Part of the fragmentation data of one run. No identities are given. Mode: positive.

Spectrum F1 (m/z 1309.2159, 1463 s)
1101.071; 4
1115.173; 3
1188.981; 27
1277.061; 100
1278.007; 2
1293.083; 22

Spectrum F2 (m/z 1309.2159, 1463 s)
1100.038; 4
1114.124; 4
1187.944; 24
1202.097; 2
1276.046; 100
1276.772; 2
1291.498; 6
1292.212; 20

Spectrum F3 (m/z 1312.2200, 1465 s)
1102.944; 2
1117.191; 3
1189.097; 2
1190.199; 7
1191.074; 24
1205.091; 2
1278.010; 9
1279.122; 100
1293.797; 3
1295.089; 36

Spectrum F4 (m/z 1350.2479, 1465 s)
281.090; 16
355.238; 35
360.094; 84
373.204; 27
429.950; 26
765.274; 54
826.065; 38
998.886; 48
1017.242; 20
1114.067; 36
1129.465; 29
1165.950; 18
1175.547; 35
1247.008; 10
1260.711; 60
1290.415; 60
1291.194; 100
1297.471; 22
1303.123; 48
1304.567; 41
1324.060; 46

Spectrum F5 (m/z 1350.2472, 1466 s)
355.214; 20
904.404; 26
974.382; 50
1100.386; 26
1140.354; 22
1147.999; 20
1187.310; 44
1188.165; 74
1262.110; 32
1284.755; 49
1288.389; 69
1314.280; 40
1324.076; 35
1331.942; 33
1332.881; 100
1337.682; 45

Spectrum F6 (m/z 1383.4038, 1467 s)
281.057; 5
341.150; 3
355.130; 21
356.138; 12
357.065; 4
371.283; 4
415.065; 4
429.073; 50
430.048; 28
431.229; 18
445.111; 6
447.438; 4
503.250; 19
504.122; 6
505.238; 8
579.256; 4
800.350; 4
801.217; 4
874.238; 2
880.014; 6
949.384; 2
1096.115; 4
1097.100; 4
1277.391; 4
1295.302; 5
1295.945; 15
1297.083; 5
1319.032; 10
1320.531; 3
1322.537; 4
1326.022; 6
1334.080; 49
1335.198; 100
1349.241; 25
1366.224; 5
1367.165; 3

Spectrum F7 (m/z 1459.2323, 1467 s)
1161.079; 6
1175.185; 3
1234.350; 4
1235.172; 11
1248.252; 8
1249.132; 22
1262.691; 3
1263.325; 4
1321.117; 3
1322.984; 40
1335.345; 4
1336.429; 34
1337.200; 100
1338.307; 2
1351.129; 3
1352.441; 16
1353.193; 42
1354.105; 2
1411.042; 49
1424.083; 6
1425.131; 50
1426.309; 6
1427.159; 14
1442.412; 7
1443.314; 15

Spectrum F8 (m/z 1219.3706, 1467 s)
267.011; 74
267.980; 10
269.155; 8
281.101; 27
283.027; 9
299.195; 12
324.924; 21
326.044; 11
326.956; 12
340.945; 24
342.057; 14
343.107; 23
345.030; 7
354.955; 84
356.071; 47
357.130; 13
371.056; 100
372.142; 34
373.064; 15
429.206; 53
430.282; 19
431.150; 28
445.055; 96
446.122; 41
447.164; 47
503.175; 22
504.118; 8
505.094; 7
519.086; 19
521.132; 7
963.347; 11
1057.939; 22
1059.082; 8
1086.621; 7
1099.705; 7
1131.887; 11

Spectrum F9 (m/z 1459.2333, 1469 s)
1159.153; 3
1160.219; 4
1174.223; 3
1233.152; 3
1234.034; 10
1247.178; 5
1248.112; 16
1261.999; 8
1321.189; 7
1322.068; 25
1335.981; 100
1336.860; 3
1351.250; 9
1352.130; 38
1352.773; 2
1409.123; 6
1410.109; 30
1423.270; 7
1424.160; 33
1425.352; 4
1426.111; 11
1441.535; 4
1442.229; 12

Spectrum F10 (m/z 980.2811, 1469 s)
147.066; 20
149.046; 62
167.056; 6
207.033; 18
209.013; 3
221.085; 84
223.064; 2
225.044; 44
239.096; 23
267.000; 16
281.052; 100
285.011; 25
295.104; 6
299.063; 61
324.988; 5
326.967; 12
341.019; 92
344.978; 15
355.071; 80
359.030; 59
400.986; 16
415.038; 41
418.996; 4
429.090; 21
460.957; 3
475.005; 8

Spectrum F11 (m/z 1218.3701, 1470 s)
267.047; 26
281.997; 11
286.011; 8
297.094; 6
325.043; 17
341.040; 30
342.101; 14
355.113; 65
356.114; 41
371.053; 93
372.095; 36
429.076; 52
430.085; 23
431.232; 9
445.149; 100
446.090; 48
503.156; 34
504.123; 11
519.074; 11
520.091; 39
594.072; 9
862.907; 8
982.331; 7
997.028; 13
997.964; 10
1056.917; 8
1059.086; 6
1076.396; 7
1087.339; 7
1130.910; 16
1131.900; 8
1132.913; 6
1155.806; 8
1158.951; 9
1164.718; 7
1189.908; 19

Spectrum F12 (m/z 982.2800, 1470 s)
147.066; 30
149.045; 82
207.033; 22
221.085; 96
222.086; 23
223.081; 14
225.044; 54
226.044; 12
239.096; 27
267.000; 16
281.052; 100
282.053; 33
283.050; 21
285.011; 31
299.063; 58
300.062; 18
301.061; 12
326.966; 9
341.019; 75
342.020; 31
343.018; 31
344.977; 13
355.071; 77
356.071; 30
357.069; 26
359.030; 50
360.030; 21
361.027; 19
400.986; 15
402.984; 8
415.038; 31
416.039; 15
417.036; 16
429.090; 15
430.090; 9
431.088; 8

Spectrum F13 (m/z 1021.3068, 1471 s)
481.258; 17
573.254; 31
612.479; 19
663.681; 100
709.898; 57
721.842; 30
749.502; 74
860.050; 28
921.354; 26
930.591; 19
939.623; 37
948.096; 51
957.255; 62
960.633; 9
962.930; 98
983.532; 35
985.517; 42
990.714; 13
994.727; 13
1000.737; 38
1001.939; 12
1002.807; 48
1014.593; 24

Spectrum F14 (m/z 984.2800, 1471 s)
147.066; 31
149.045; 100
150.044; 14
151.042; 21
207.034; 24
221.085; 100
222.086; 37
223.081; 35
225.044; 64
226.044; 22
227.040; 21
239.096; 31
281.052; 91
282.053; 51
283.049; 68
284.051; 15
285.011; 26
287.008; 15
299.062; 58
300.063; 30
301.060; 37
341.019; 64
342.020; 49
343.016; 61
344.017; 16
355.070; 51
356.072; 42
357.069; 60
358.070; 19
359.030; 37
360.029; 27
361.027; 44
415.039; 22
416.041; 16
417.035; 33
418.036; 18

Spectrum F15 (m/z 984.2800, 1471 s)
221.113; 5
267.008; 9
267.997; 6
268.955; 8
281.052; 60
282.052; 43
283.022; 46
283.978; 14
285.024; 7
298.960; 14
300.044; 9
301.088; 8
327.086; 6
341.030; 22
342.006; 15
342.963; 18
344.094; 7
345.004; 5
355.067; 36
356.076; 34
357.070; 40
358.125; 17
359.084; 10
415.059; 5
429.082; 63
430.109; 63
431.079; 100
432.082; 48
433.069; 25
503.081; 37
504.108; 51
505.104; 96
506.089; 52
507.079; 32
966.200; 19
967.204; 25

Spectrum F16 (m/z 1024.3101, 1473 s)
354.966; 51
429.116; 50
503.171; 39
504.273; 26
577.999; 40
664.017; 30
759.348; 39
803.162; 17
902.066; 31
906.573; 21
935.441; 48
939.254; 18
952.558; 8
963.707; 43
972.369; 12
978.189; 28
980.616; 40
981.576; 100
989.707; 100
1005.869; 52
1006.614; 95
1021.424; 12

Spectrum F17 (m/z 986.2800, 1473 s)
267.017; 9
269.045; 10
281.057; 45
282.069; 46
283.035; 63
284.040; 30
285.037; 18
299.047; 9
300.043; 9
301.069; 14
341.013; 13
342.036; 16
343.003; 24
344.050; 20
345.025; 10
355.075; 25
356.075; 30
357.074; 48
358.067; 32
359.085; 20
360.067; 7
429.083; 32
430.096; 53
431.089; 100
432.078; 86
433.057; 57
434.088; 24
503.174; 17
504.151; 37
505.107; 81
506.096; 79
507.081; 67
508.096; 35
967.660; 13
968.309; 30
969.221; 18

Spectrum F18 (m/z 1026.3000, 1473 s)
281.146; 20
343.026; 21
358.064; 15
408.946; 20
489.433; 31
503.105; 78
508.055; 21
535.438; 100
536.095; 24
548.872; 25
563.797; 26
582.236; 47
595.263; 26
616.554; 28
669.022; 14
692.754; 28
730.175; 38
752.578; 15
791.401; 21
804.182; 16
824.468; 15
905.318; 15
939.126; 88
941.048; 19
948.638; 24
953.629; 19
963.894; 45
965.486; 17
966.824; 14
982.703; 37
993.381; 38
996.390; 49
1008.740; 47
1009.527; 52
1010.709; 35
1011.976; 77

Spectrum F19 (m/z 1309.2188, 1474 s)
1027.140; 2
1101.050; 9
1115.118; 8
1188.588; 22
1189.213; 45
1202.320; 2
1203.144; 5
1276.015; 6
1277.271; 100
1292.356; 13
1293.199; 77

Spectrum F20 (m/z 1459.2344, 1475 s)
1162.127; 3
1175.965; 2
1235.955; 6
1249.215; 7
1250.137; 15
1262.150; 4
1263.136; 3
1264.118; 17
1322.858; 7
1324.100; 17
1335.980; 5
1337.106; 22
1338.075; 100
1352.106; 2
1353.189; 7
1354.110; 24
1402.574; 3
1403.378; 5
1411.333; 5
1412.150; 23
1425.499; 21
1426.262; 38
1427.916; 12
1444.034; 19

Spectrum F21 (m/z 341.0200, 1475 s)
324.988; 11
326.967; 1
341.019; 100

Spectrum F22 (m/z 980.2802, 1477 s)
147.066; 22
149.046; 70
167.056; 7
207.033; 19
209.012; 3
221.085; 89
223.065; 2
225.044; 46
239.096; 23
265.021; 2
267.000; 17
281.052; 100
283.031; 2
285.011; 28
295.105; 6
299.063; 65
324.989; 4
326.967; 14
341.019; 95
344.977; 13
355.071; 85
359.030; 61
400.986; 20
415.038; 47
418.997; 4
429.090; 23
460.954; 3
475.006; 9
503.106; 3

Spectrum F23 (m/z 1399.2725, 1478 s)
1027.140; 3
1101.076; 3
1115.105; 4
1175.141; 7
1187.986; 6
1189.066; 16
1263.053; 20
1275.137; 7
1276.475; 28
1277.170; 100
1292.392; 11
1293.179; 32
1312.225; 2
1350.220; 6
1351.208; 20
1364.651; 7
1365.274; 14
1366.859; 6
1383.063; 9
1399.264; 3

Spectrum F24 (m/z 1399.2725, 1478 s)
1099.925; 5
1114.176; 3
1174.090; 8
1187.217; 4
1188.199; 16
1202.183; 3
1261.290; 3
1262.194; 9
1275.323; 23
1276.207; 100
1291.507; 16
1292.373; 29
1310.862; 3
1350.249; 25
1364.199; 19
1366.171; 9
1382.323; 4
1399.290; 4

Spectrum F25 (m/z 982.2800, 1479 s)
147.066; 35
149.045; 96
167.056; 12
207.033; 24
221.085; 97
222.085; 24
223.081; 15
225.044; 55
226.044; 13
239.096; 32
267.000; 24
281.052; 100
282.053; 44
283.050; 30
285.011; 32
286.010; 9
299.063; 74
300.064; 18
301.059; 22
326.965; 12
341.019; 89
342.019; 40
343.017; 33
344.977; 10
355.071; 75
356.073; 32
357.069; 35
359.030; 57
360.030; 27
361.028; 22
400.983; 10
415.038; 34
416.040; 17
417.035; 21
429.091; 18
431.089; 14

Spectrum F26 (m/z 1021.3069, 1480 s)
284.133; 35
688.868; 71
856.525; 28
885.525; 45
920.228; 11
961.878; 91
962.834; 23
964.770; 39
968.249; 20
979.100; 54
987.743; 11
992.570; 92
1004.381; 100
1005.394; 30

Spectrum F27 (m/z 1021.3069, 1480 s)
355.431; 31
385.318; 34
411.452; 21
528.575; 48
574.865; 83
768.631; 22
800.299; 15
864.966; 39
894.549; 52
936.212; 14
958.898; 9
972.689; 52
977.647; 27
978.777; 26
987.896; 52
996.885; 21
1004.398; 100

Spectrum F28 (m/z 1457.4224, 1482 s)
328.975; 4
340.962; 17
342.078; 5
355.105; 35
356.166; 18
357.063; 8
359.097; 5
369.267; 4
371.077; 5
372.114; 5
429.102; 58
430.085; 17
431.098; 18
503.193; 14
504.171; 25
505.056; 13
577.000; 6
799.775; 4
1096.334; 4
1097.294; 6
1169.622; 4
1171.059; 8
1201.036; 4
1247.139; 8
1261.320; 5
1321.251; 10
1334.673; 18
1335.350; 38
1351.132; 19
1392.269; 4
1407.426; 31
1408.582; 81
1409.340; 100
1423.182; 61
1425.079; 8
1441.380; 15

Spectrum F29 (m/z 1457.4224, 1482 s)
295.292; 4
325.139; 13
341.087; 14
341.994; 10
355.172; 45
356.257; 18
360.021; 3
371.090; 3
415.014; 7
429.169; 85
430.244; 40
445.163; 10
446.182; 4
502.552; 9
503.328; 47
504.183; 12
520.260; 4
576.841; 9
795.412; 5
948.248; 5
1036.396; 4
1038.622; 9
1050.635; 3
1126.480; 4
1169.293; 4
1170.478; 5
1185.935; 3
1259.340; 6
1391.341; 5
1392.317; 15
1406.784; 24
1407.704; 40
1408.394; 100
1420.523; 10
1421.459; 12
1422.565; 27

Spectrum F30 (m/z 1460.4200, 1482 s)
341.261; 8
354.958; 22
356.199; 16
357.106; 21
372.951; 7
428.988; 38
430.081; 10
431.222; 26
432.211; 9
503.202; 15
504.252; 7
505.222; 16
506.168; 9
579.257; 10
1085.101; 7
1235.151; 7
1249.036; 26
1262.269; 8
1263.179; 12
1323.229; 7
1335.333; 14
1336.459; 51
1337.213; 93
1337.947; 7
1352.329; 18
1353.194; 76
1395.154; 7
1407.928; 14
1409.512; 44
1410.756; 100
1411.441; 69
1425.255; 89
1427.159; 15
1428.393; 9
1442.791; 24
1443.699; 7

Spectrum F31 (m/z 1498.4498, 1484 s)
589.286; 22
1022.175; 80
1029.192; 72
1159.962; 22
1244.671; 32
1248.385; 59
1261.213; 23
1287.079; 49
1359.399; 19
1409.196; 28
1410.400; 83
1432.892; 23
1437.835; 87
1438.831; 11
1444.569; 30
1445.308; 100
1451.053; 33
1479.292; 16

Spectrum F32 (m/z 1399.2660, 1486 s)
1101.200; 4
1114.271; 3
1115.333; 4
1174.116; 3
1175.174; 6
1188.272; 5
1189.255; 21
1203.323; 5
1262.965; 22
1275.214; 9
1276.592; 40
1277.231; 100
1292.009; 10
1293.128; 51
1293.958; 3
1312.068; 3
1312.954; 2
1315.378; 3
1349.801; 2
1351.220; 27
1364.525; 6
1365.309; 25
1367.133; 10
1383.320; 6

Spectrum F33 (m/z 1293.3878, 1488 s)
267.095; 17
281.124; 23
282.129; 11
324.984; 24
326.118; 9
327.024; 13
341.076; 49
342.097; 12
343.120; 17
355.096; 97
356.126; 48
357.098; 32
359.082; 12
360.152; 6
371.072; 97
372.091; 35
373.197; 39
415.100; 11
429.181; 65
430.150; 43
431.118; 42
445.138; 100
446.099; 28
447.167; 35
503.232; 31
504.341; 10
505.327; 7
519.223; 31
520.193; 7
521.216; 10
1190.163; 7
1205.970; 11
1250.198; 6
1274.982; 6
1276.317; 7
1278.210; 20

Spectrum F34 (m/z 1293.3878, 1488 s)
267.078; 6
281.092; 24
285.110; 6
297.101; 5
325.101; 24
326.207; 11
327.282; 6
341.096; 37
342.139; 10
355.098; 77
356.128; 42
360.029; 8
371.163; 100
372.169; 31
429.136; 78
430.171; 36
445.150; 64
446.146; 52
503.183; 27
504.102; 21
519.284; 20
520.050; 9
575.526; 4
593.388; 4
594.186; 3
804.008; 3
816.209; 4
1038.017; 5
1110.147; 4
1115.086; 4
1182.462; 4
1188.390; 3
1189.235; 14
1205.030; 9
1276.699; 8
1277.337; 13

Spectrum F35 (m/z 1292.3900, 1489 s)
266.975; 6
281.072; 15
285.053; 4
324.888; 21
327.079; 6
340.920; 41
354.980; 100
358.900; 12
371.083; 80
415.106; 6
429.012; 61
445.141; 81
503.201; 25
518.145; 4
519.228; 34
593.183; 5
657.648; 2
741.210; 3
815.027; 2
834.378; 2
841.391; 2
1037.174; 2
1110.974; 3
1118.499; 3
1188.146; 6
1202.083; 4
1207.190; 2
1233.698; 2
1273.837; 9
1274.817; 5
1276.029; 24

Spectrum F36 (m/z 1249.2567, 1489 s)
1041.012; 5
1054.903; 8
1127.792; 4
1129.070; 25
1142.119; 2
1143.200; 9
1161.944; 3
1201.232; 12
1216.979; 100
1217.627; 4
1232.182; 4
1233.159; 27

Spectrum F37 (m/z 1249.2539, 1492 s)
1040.172; 5
1054.006; 6
1127.097; 4
1128.113; 22
1142.189; 10
1161.043; 4
1200.422; 6
1216.024; 100
1216.785; 2
1231.174; 5
1232.125; 26

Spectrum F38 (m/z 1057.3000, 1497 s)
250.987; 5
266.980; 13
267.982; 7
268.993; 8
281.056; 44
282.036; 25
283.055; 20
284.064; 5
284.965; 4
298.974; 11
300.059; 5
325.021; 4
327.003; 5
340.996; 16
342.095; 12
343.014; 10
355.070; 100
356.053; 75
357.067; 67
358.065; 24
416.038; 6
417.142; 4
429.086; 38
430.084; 38
431.098; 39
432.088; 17
503.095; 32
504.139; 38
505.156; 36
506.108; 23
577.079; 5
578.080; 6
579.168; 9
580.114; 6
1039.047; 5
1040.162; 44

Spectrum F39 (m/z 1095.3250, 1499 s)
371.083; 16
1051.702; 22
1053.122; 38
1058.398; 79
1062.153; 13
1064.865; 40
1081.625; 100
1084.125; 38

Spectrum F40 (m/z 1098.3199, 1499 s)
627.243; 100
671.653; 12
776.287; 19
810.477; 22
1050.623; 41
1052.610; 30
1074.610; 24
1076.104; 67
1081.591; 43

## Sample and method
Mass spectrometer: LTQ Velos ETD
Method: lipidomics LC-MS/MS positive mode
Run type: blank
Study: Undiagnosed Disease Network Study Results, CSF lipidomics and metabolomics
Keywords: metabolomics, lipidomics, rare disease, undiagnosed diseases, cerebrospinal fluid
